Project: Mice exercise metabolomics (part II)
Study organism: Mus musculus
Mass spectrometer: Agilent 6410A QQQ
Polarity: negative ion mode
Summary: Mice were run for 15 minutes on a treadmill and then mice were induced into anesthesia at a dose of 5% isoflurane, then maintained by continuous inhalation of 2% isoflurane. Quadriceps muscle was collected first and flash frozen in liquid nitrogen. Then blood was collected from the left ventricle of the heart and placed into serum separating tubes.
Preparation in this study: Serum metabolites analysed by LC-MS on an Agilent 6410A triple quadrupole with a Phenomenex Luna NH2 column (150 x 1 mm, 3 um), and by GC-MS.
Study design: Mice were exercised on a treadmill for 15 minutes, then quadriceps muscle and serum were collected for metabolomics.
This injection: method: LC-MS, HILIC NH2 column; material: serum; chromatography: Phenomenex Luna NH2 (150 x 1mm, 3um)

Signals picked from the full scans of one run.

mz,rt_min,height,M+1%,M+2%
177.037,10.24,8.7e2,-,-
284.267,10.24,7.6e2,-,-
232.995,10.24,7.4e2,-,-
262.061,10.26,6.8e2,-,-
331.101,10.27,1.0e3,-,-
241.219,10.27,7.9e2,-,-
194.909,10.29,9.8e2,-,-
176.986,10.29,8.2e2,-,-
136.938,10.29,8.0e2,-,-
271.159,10.31,9.9e2,-,-
211.932,10.31,6.6e2,-,-
437.088,10.32,2.1e3,20,-
276.050,10.32,1.2e3,-,-
388.133,10.32,8.9e2,-,-
341.031,10.32,7.3e2,-,-
173.959,10.32,7.3e2,-,-
136.936,10.36,1.1e3,-,-
209.066,10.36,8.2e2,-,-
170.834,10.36,8.0e2,-,-
190.015,10.36,7.1e2,-,-
347.096,10.37,9.7e2,-,-
208.070,10.39,1.1e3,-,-
334.150,10.39,7.9e2,-,-
470.257,10.39,7.4e2,-,-
316.064,10.41,1.1e3,-,-
161.842,10.41,1.0e3,-,-
271.090,10.41,9.6e2,-,-
180.993,10.42,1.1e3,-,-
199.170,10.42,1.0e3,-,-
388.127,10.44,7.0e2,-,-
174.956,10.46,7.2e2,-,-
234.925,10.47,1.2e3,-,-
276.050,10.47,1.0e3,-,-
250.040,10.47,7.7e2,-,-
172.834,10.47,7.4e2,-,-
230.987,10.49,1.1e3,-,-
288.068,10.49,8.4e2,-,-
144.067,10.49,6.8e2,-,-
177.035,10.51,8.0e2,-,-
128.037,10.52,8.5e2,-,-
